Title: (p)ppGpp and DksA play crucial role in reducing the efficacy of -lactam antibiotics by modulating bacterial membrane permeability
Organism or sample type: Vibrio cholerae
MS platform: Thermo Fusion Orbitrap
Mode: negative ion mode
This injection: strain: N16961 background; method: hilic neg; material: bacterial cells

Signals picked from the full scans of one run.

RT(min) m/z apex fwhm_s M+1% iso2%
21.75 108.021 7.1e3 23 - -
21.78 450.617 6.5e3 92 - -
21.78 332.773 5.0e3 41 - -
21.84 622.469 8.4e3 94 - -
21.84 466.591 6.0e3 12 - -
21.84 200.174 5.0e3 14 - -
21.84 452.644 4.8e3 27 - -
21.87 266.872 5.2e3 25 - -
21.90 280.888 8.4e3 76 - -
21.90 159.992 5.6e3 44 - -
21.93 682.425 5.5e3 74 - -
21.96 544.542 1.1e4 89 - -
21.96 194.906 6.7e3 73 - -
21.96 193.816 6.0e3 55 - -
21.99 433.649 4.6e3 35 - -
22.02 201.802 1.2e4 51 - -
22.02 354.820 7.3e3 83 - -
22.02 356.818 5.2e3 43 - -
22.02 93.009 5.2e3 51 - -
22.05 296.919 6.0e3 99 - -
22.05 132.954 4.8e3 23 - -
22.05 375.275 4.7e3 32 - -
22.08 101.981 5.6e3 87 - -
22.08 594.487 5.4e3 73 - -
22.11 207.139 6.5e3 108 - -
22.11 243.006 5.4e3 69 - -
22.14 330.776 5.6e3 48 - -
22.17 242.221 5.7e3 14 - -
22.17 206.879 5.0e3 64 - -
22.20 157.123 4.8e4 188 - -
22.20 770.334 5.6e3 9 - -
22.20 828.294 5.3e3 35 - -
22.23 376.684 5.5e3 73 - -
22.23 340.862 4.7e3 16 - -
22.26 748.342 5.7e3 27 - -
22.26 178.843 5.0e3 27 - -
22.28 326.111 5.7e3 11 - -
22.28 664.455 5.2e3 69 - -
22.28 600.476 5.0e3 9 - -
22.31 257.240 6.1e3 92 - -
